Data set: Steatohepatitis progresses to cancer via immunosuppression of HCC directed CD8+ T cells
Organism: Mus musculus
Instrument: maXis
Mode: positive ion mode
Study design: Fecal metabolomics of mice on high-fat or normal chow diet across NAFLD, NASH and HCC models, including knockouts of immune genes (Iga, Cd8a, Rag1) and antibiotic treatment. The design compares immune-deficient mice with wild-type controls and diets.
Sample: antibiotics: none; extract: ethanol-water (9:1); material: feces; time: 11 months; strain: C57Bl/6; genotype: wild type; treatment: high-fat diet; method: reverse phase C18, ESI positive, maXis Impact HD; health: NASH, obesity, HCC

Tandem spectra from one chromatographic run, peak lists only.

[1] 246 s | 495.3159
mz         int
---------------------
86.0977    87
169.1419   100
173.1313   74
197.1269   82
202.0802   71
211.0611   71
213.1225   999
214.1209   151
240.1815   76
253.2053   76
269.1900   100
312.1914   182
369.1913   85
380.2580   89
425.3989   87
479.2493   74
480.2825   116
493.2368   87

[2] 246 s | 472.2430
mz         int
---------------------
153.8665   132
180.1018   999
211.0674   132
211.1398   265
229.0751   136
277.2128   208
303.1686   132
329.2549   136
340.2465   142
347.1595   175
352.1882   142
417.1139   152
426.6899   149
433.1610   149
451.1637   820
470.1768   139
470.2716   172
472.2409   559

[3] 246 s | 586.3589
mz         int
---------------------
86.0982    103
120.0793   92
211.1436   75
213.1199   491
217.1315   143
229.1518   245
241.2003   75
245.1263   166
273.1282   94
285.1265   134
343.1636   299
364.0225   79
367.1862   71
399.1506   70
463.2751   98
478.1026   79
584.2534   102
586.3591   999

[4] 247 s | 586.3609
mz         int
---------------------
86.0987    110
120.0839   120
203.1258   123
213.1237   534
217.1270   209
229.1505   363
243.7470   110
245.1281   296
280.1823   105
343.1682   826
344.1685   99
438.2499   99
449.1423   118
466.9662   102
473.2846   139
540.2654   102
584.2914   139
586.3595   999

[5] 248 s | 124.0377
mz         int
---------------------
78.0353    35
113.0349   42
113.9616   72
124.0393   999

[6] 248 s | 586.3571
mz         int
---------------------
175.0620   285
183.1523   169
204.1384   139
213.1244   146
217.1339   203
229.1589   608
233.1628   154
245.1241   327
326.1570   195
343.1660   999
353.2401   210
358.2094   161
371.2067   158
429.0694   150
473.2065   146
561.1914   349
562.1623   139
586.3553   928

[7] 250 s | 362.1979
mz         int
---------------------
125.0942   124
133.0353   170
133.0821   77
222.1442   138
223.1536   176
245.1468   90
253.1913   73
268.1899   794
269.1925   350
270.2348   96
288.1588   103
316.1983   184
326.1649   80
326.6627   98
327.1278   73
343.2283   140
345.2381   82
362.1969   999

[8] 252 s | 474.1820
mz         int
---------------------
116.0732   143
133.1021   206
180.0964   166
213.1186   739
214.1262   156
287.0991   137
333.1750   240
334.1702   137
351.1823   586
369.1901   320
418.2413   150
433.1472   360
449.1975   133
451.1665   999
452.1743   196
453.1723   270
454.2234   120
474.1790   137

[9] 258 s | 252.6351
mz         int
---------------------
141.0540   85
145.0995   111
170.0522   105
172.0842   91
188.1015   77
189.0402   77
195.1155   97
201.9446   83
203.0961   97
205.1049   179
216.1068   114
223.1153   91
230.0986   88
232.1172   94
240.1172   83
241.1233   83
250.1310   598
251.1259   999

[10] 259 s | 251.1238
mz         int
---------------------
82.9805    108
149.0001   69
167.0239   114
167.0763   91
168.9485   114
184.0811   82
185.1302   88
193.0455   72
205.1047   78
209.0904   82
214.1687   98
220.9865   91
223.1159   196
227.9458   95
231.0863   111
241.1254   385
249.1277   121
251.1246   999

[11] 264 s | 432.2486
mz         int
---------------------
111.0832   50
119.0845   57
164.0638   46
201.1627   53
215.1541   47
229.1598   60
236.1291   139
237.1236   47
279.1297   57
289.1871   119
297.1404   53
317.1759   54
335.1960   63
348.7732   51
353.1673   124
371.2529   70
429.7277   47
432.2452   999

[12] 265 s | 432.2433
mz         int
---------------------
118.0872   97
159.0903   80
194.1251   74
204.1058   78
229.1566   74
253.2012   72
283.9311   91
289.1886   133
315.1560   95
335.1900   343
350.1920   68
369.1787   85
381.1687   83
413.3143   72
415.1755   97
415.2995   80
430.3595   70
432.2454   999

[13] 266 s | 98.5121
mz         int
---------------------
87.0041    999
87.1108    178
96.0078    375
97.0004    131

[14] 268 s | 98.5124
mz         int
---------------------
86.0254    566
87.0080    999
90.9486    490
95.0117    452
96.0101    678

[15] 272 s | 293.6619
mz         int
---------------------
157.0163   181
157.1028   160
170.0785   210
182.0920   261
185.1369   172
193.0391   219
218.1230   231
223.1155   285
224.1169   184
232.1243   999
233.1255   202
241.1293   335
244.1340   181
250.1319   344
253.1353   839
260.1399   513
277.2125   196
282.1439   228

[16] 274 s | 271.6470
mz         int
---------------------
97.9960    227
131.0037   384
131.1639   180
145.0987   190
169.0901   166
175.1448   227
178.1001   328
187.1060   171
205.1137   287
206.1075   291
210.1049   148
217.1246   254
219.1341   273
239.7973   204
249.1326   199
260.1408   999
269.1447   194
269.2175   153

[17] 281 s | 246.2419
mz         int
---------------------
106.0849   78
124.0893   114
139.0105   58
146.0266   43
149.0132   48
154.9294   46
158.9959   40
167.0174   58
187.0171   116
199.1376   58
205.0175   66
206.0348   66
219.0916   56
233.9351   63
246.2440   999

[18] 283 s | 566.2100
mz         int
---------------------
371.2580   35
409.2051   195
410.2043   31
411.2505   32
427.2158   447
428.2186   124
445.1805   49
445.2259   567
446.2323   176
447.2304   30
463.2395   122
464.2441   57
525.1843   239
526.1869   54
527.1859   39
543.1937   999
544.2024   124
545.1909   50

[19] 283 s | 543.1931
mz         int
---------------------
133.0346   88
150.0555   190
371.2590   242
409.2084   125
427.2138   260
443.1880   203
445.2254   499
446.2242   131
449.2956   102
463.2382   110
504.2389   84
507.4969   274
509.9935   129
525.1867   90
526.1617   98
541.1311   102
541.1600   113
543.1953   999

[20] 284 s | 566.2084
mz         int
---------------------
299.1381   24
371.2541   29
391.1982   24
409.2063   70
410.2003   25
427.2160   280
428.2185   113
445.2253   364
446.2283   118
463.2325   121
464.2383   32
525.1833   235
526.1730   31
543.1927   999
544.1984   201
545.1835   58
546.1909   26
563.3265   24

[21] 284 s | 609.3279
mz         int
---------------------
123.0573   87
124.0783   92
180.1009   999
181.1060   244
303.1740   743
304.1724   183
305.1846   85
371.2576   85
393.2104   106
411.2216   108
423.7047   102
429.2297   181
484.2401   414
528.1940   133
529.2076   87
563.2103   129
606.3474   83
609.3330   749

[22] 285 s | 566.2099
mz         int
---------------------
373.2683   47
393.2122   49
409.2034   218
410.2023   54
427.2162   415
428.2166   81
429.2345   72
445.2237   642
446.2269   116
447.2349   62
463.2337   147
525.1807   259
526.1923   81
543.1921   999
544.1945   121
545.2020   104
563.3094   55
563.4661   48

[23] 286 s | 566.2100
mz         int
---------------------
150.0583   83
159.0927   138
297.1205   94
407.1873   99
409.1989   268
410.2072   151
427.2148   301
428.2140   134
445.2227   542
446.2280   193
463.2357   248
518.7073   75
525.1873   536
526.5132   116
543.1937   999
544.2048   373
546.1099   79
563.3570   121

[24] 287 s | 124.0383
mz         int
---------------------
123.0574   894
123.0889   38
123.9633   29
124.0391   999
124.0875   141

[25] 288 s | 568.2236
mz         int
---------------------
355.2604   90
393.2079   271
394.2116   72
411.2196   542
412.2243   115
429.2308   383
430.2380   74
447.2409   260
448.2474   57
465.2509   124
491.1765   55
509.1874   157
527.1990   702
528.1960   180
529.1973   64
545.2102   999
546.2119   174
547.2074   119

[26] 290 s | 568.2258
mz         int
---------------------
393.2083   235
394.2139   65
411.2191   507
412.2231   181
429.2312   308
430.2346   79
447.2407   275
448.2422   76
465.2538   118
491.1788   59
509.1889   142
510.1883   42
527.1972   753
528.1998   190
529.2011   48
545.2092   999
546.2137   262
547.2080   84

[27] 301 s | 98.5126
mz         int
---------------------
88.0255    500
96.0091    999

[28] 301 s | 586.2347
mz         int
---------------------
215.1722   256
297.1276   209
393.2115   235
409.1761   521
410.1831   274
411.2162   317
427.1819   374
445.1966   261
481.2183   209
491.1647   265
526.1617   209
527.1948   295
543.1771   452
544.1708   313
545.2071   999
561.1821   221
583.3441   282
584.3887   243

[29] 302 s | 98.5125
mz         int
---------------------
87.0034    999
95.0350    377
96.0089    841

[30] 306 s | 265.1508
mz         int
---------------------
113.9723   136
159.1145   235
173.0891   190
194.0944   140
206.1134   289
214.1087   219
215.1171   412
223.1154   200
224.1255   999
226.8655   136
232.1218   289
233.1291   881
241.1288   406
242.1318   244
243.1220   155
245.1394   181
254.1438   263
263.1558   181

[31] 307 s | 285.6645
mz         int
---------------------
90.0080    140
116.8678   134
119.0841   227
133.1025   161
160.1258   146
187.1450   158
215.1223   343
224.1227   999
225.1283   128
233.1319   450
234.1335   128
239.0949   176
242.1366   340
251.1404   260
254.1434   432
260.1475   239
263.0037   128
263.1485   262

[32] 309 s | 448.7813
mz         int
---------------------
173.1304   356
355.2617   926
373.2750   502
391.3042   256
401.7365   267
402.2664   319
410.2672   612
413.3099   288
419.2642   915
428.2599   324
429.2217   654
429.3007   345
430.2389   345
431.3143   450
437.2742   513
437.7782   534
446.2590   261
447.2398   999

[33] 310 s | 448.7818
mz         int
---------------------
119.0845   263
157.1048   149
159.1136   163
173.1332   172
185.1309   141
231.1733   216
255.2087   158
355.2609   812
356.2638   175
373.2731   529
401.2547   196
410.2547   402
411.2201   266
419.2634   362
429.2324   678
437.2712   460
437.7772   170
447.2432   999

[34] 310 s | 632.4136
mz         int
---------------------
147.1133   82
173.1307   75
355.2632   424
356.2654   91
373.2717   385
374.2668   137
411.2193   107
429.2304   164
430.2188   74
447.2443   391
448.2484   137
465.1996   66
465.2537   385
466.2531   71
605.3831   92
614.9026   79
615.4065   72
632.4155   999

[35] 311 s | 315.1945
mz         int
---------------------
119.0830   155
168.0914   139
169.0968   152
179.1432   121
180.0968   170
195.1090   182
196.1209   136
215.1093   148
224.1262   148
251.1743   285
253.1885   192
269.1887   999
270.1560   192
270.1954   229
285.1472   114
293.1556   269
297.1944   130
298.1895   158

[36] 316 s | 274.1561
mz         int
---------------------
154.9928   281
170.0924   287
191.1061   396
196.8997   276
209.1112   368
215.1128   344
223.1200   321
224.1261   907
227.1283   689
233.1315   804
241.1306   212
242.1370   362
250.1283   729
251.1018   448
255.1579   500
260.1500   310
263.1472   517
272.1550   999

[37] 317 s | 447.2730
mz         int
---------------------
147.1113   83
165.1245   61
206.1193   60
355.2668   157
404.2525   64
409.2495   63
411.2165   77
411.2589   84
429.2310   424
429.3005   100
430.2362   96
436.2613   137
437.2737   215
437.7724   168
445.2233   120
445.2751   100
445.7646   63
447.2697   999

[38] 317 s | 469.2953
mz         int
---------------------
355.2606   154
411.2173   116
419.2638   61
429.2293   233
430.2334   81
431.2748   70
437.2733   472
437.7750   199
438.2763   55
446.2798   999
446.7818   452
447.2431   625
448.2448   156
448.7833   122
449.2839   54
457.7895   136
458.2927   82
465.2527   88

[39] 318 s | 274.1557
mz         int
---------------------
95.9542    407
133.0993   275
142.9903   287
154.9874   425
158.9317   263
193.0393   305
196.0932   299
197.1304   269
206.1175   251
215.1194   604
224.1224   999
225.1156   293
232.1165   359
233.1310   317
262.8540   251
263.1515   419
271.1320   317
272.1529   413

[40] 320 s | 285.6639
mz         int
---------------------
159.1192   90
185.0813   67
191.1076   105
196.0899   110
206.1140   281
207.0975   71
209.1164   70
215.1171   510
224.1237   999
233.1294   463
242.1364   268
245.1406   213
251.1400   155
254.1445   371
260.1438   118
263.1507   556
272.1540   356
274.1564   117

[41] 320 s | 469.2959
mz         int
---------------------
355.2607   249
371.2564   147
411.2181   139
428.2673   200
429.2303   305
431.2783   197
437.2764   573
437.7731   112
446.2785   999
446.7795   457
447.2433   614
447.2827   153
447.7842   71
448.2468   172
448.7756   102
457.7905   92
458.2885   79
465.2537   283

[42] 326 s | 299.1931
mz         int
---------------------
81.0607    139
110.0704   399
133.0627   144
143.0870   183
156.0746   428
167.0239   149
177.1139   125
202.9001   144
242.2429   173
249.7212   183
275.1210   288
275.2555   197
280.2137   125
280.2396   149
286.0671   125
286.1407   159
287.1487   144
299.1901   999

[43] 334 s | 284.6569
mz         int
---------------------
162.0669   122
190.0785   115
190.1046   128
214.1091   429
218.1184   147
223.1140   999
232.0943   128
232.1228   711
233.1217   131
241.1249   147
250.1366   256
252.1517   150
253.1360   330
262.1440   195
273.0005   128
273.1490   461
275.1573   141
283.1416   147

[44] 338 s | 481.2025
mz         int
---------------------
144.0730   69
201.1581   52
233.0940   53
277.0900   69
311.1537   56
317.1787   211
318.1784   90
335.1902   999
336.1941   162
337.1726   65
353.2018   480
354.1997   139
355.2034   82
371.2119   135
372.2107   79
446.3062   61
478.2339   55
479.2609   61

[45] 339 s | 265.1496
mz         int
---------------------
121.1001   80
147.1138   105
169.0701   112
171.1178   70
183.0851   123
189.0884   87
203.0547   84
211.1208   106
215.1185   481
217.0828   73
224.1248   999
226.1191   94
233.1256   216
242.1343   352
249.1211   72
253.8737   109
254.1451   465
263.1486   137

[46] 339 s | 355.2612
mz         int
---------------------
119.0838   98
121.1021   75
124.9523   54
127.0777   99
143.0819   63
159.1157   78
175.1120   66
213.1635   144
215.1753   70
223.1620   60
245.1442   90
247.1658   64
257.2094   55
259.1663   55
260.1863   55
275.0924   55
335.2027   75
355.2649   999

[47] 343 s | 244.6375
mz         int
---------------------
107.0724   64
119.0840   90
127.9921   66
134.9900   64
136.0455   72
144.0667   72
161.0200   75
185.0420   59
185.1017   70
195.0674   61
206.1163   127
215.1185   208
220.0695   70
224.1238   364
226.1441   66
227.0704   70
233.1288   708
242.1357   999

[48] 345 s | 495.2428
mz         int
---------------------
119.0169   51
135.1182   53
283.1027   51
335.1845   90
351.1655   140
353.1659   67
355.1258   48
397.2701   999
398.2730   144
399.2761   125
425.2308   77
458.3911   51
462.2647   51
463.2604   50
465.2445   69
493.2255   58
493.2696   85
493.3131   77

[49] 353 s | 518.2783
mz         int
---------------------
225.0728   236
259.0820   221
337.1993   221
363.3120   316
395.2271   278
413.2361   792
431.2492   613
432.2531   400
449.2659   622
463.2647   207
465.2506   250
466.1731   226
467.2718   533
468.2606   221
481.2799   193
495.1951   203
495.2634   999
516.3280   207

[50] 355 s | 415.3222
mz         int
---------------------
107.0840   130
119.0778   116
135.1120   196
145.0986   202
157.0993   178
159.0743   101
170.0471   145
183.1165   139
189.1633   148
191.1063   133
239.1843   101
253.1853   104
357.2688   252
395.2967   113
397.3052   999
398.3123   300
413.2997   575
415.3247   631

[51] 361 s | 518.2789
mz         int
---------------------
395.2233   113
396.2234   66
413.2371   423
414.2387   120
431.2487   616
432.2500   122
447.2401   69
448.2226   52
449.2590   491
450.2686   75
465.2461   152
467.2701   405
468.2679   83
477.2502   79
494.2533   90
495.2612   999
496.2643   224
513.2731   65

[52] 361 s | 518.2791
mz         int
---------------------
145.0993   74
302.1559   77
395.2217   144
396.2285   138
413.2382   503
414.2413   133
431.2474   425
432.2508   158
449.2526   323
450.2623   182
453.2543   80
465.2505   110
467.2690   338
468.2699   163
495.2605   999
496.2662   333
513.2743   123
516.3559   80

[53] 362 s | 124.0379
mz         int
---------------------
113.9639   106
114.0240   67
124.0400   999

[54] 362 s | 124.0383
mz         int
---------------------
123.0536   706
123.0903   115
124.0395   999
124.0881   298

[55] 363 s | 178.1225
mz         int
---------------------
119.0487   314
135.9428   171
149.0101   281
149.0462   90
167.0205   105
178.1239   999

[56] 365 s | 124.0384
mz         int
---------------------
80.0511    68
124.0380   999

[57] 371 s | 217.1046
mz         int
---------------------
98.9702    59
100.9927   74
124.0876   100
150.9688   67
151.9370   89
158.1376   44
160.0128   89
173.9720   67
174.9570   63
181.1149   89
186.1105   104
195.0182   122
195.9574   85
217.1014   999

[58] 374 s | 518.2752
mz         int
---------------------
109.0997   67
163.1156   61
321.2053   52
355.2665   77
373.2732   57
395.2222   183
413.2361   463
414.2401   65
431.2454   481
432.2490   89
449.2551   464
450.2560   91
467.2707   352
469.2685   75
473.7895   51
495.2641   999
496.2678   190
515.3494   50

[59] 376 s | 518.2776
mz         int
---------------------
94.8559    142
184.0728   145
221.1500   126
224.1284   130
274.1915   134
303.1262   138
395.2232   325
413.2356   941
414.2398   168
431.2447   999
432.2512   272
441.1793   130
449.2552   769
457.2581   161
467.2686   302
468.1364   149
495.2614   831
496.2699   318

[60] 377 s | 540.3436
mz         int
---------------------
119.0879   125
142.0261   999
145.0992   94
161.1297   127
177.0228   76
215.1765   96
399.3253   133
413.2667   193
438.1663   74
463.7908   84
498.9988   68
504.2964   111
507.5031   78
509.2738   86
510.0042   125
531.2519   88
537.3215   109
538.3964   94
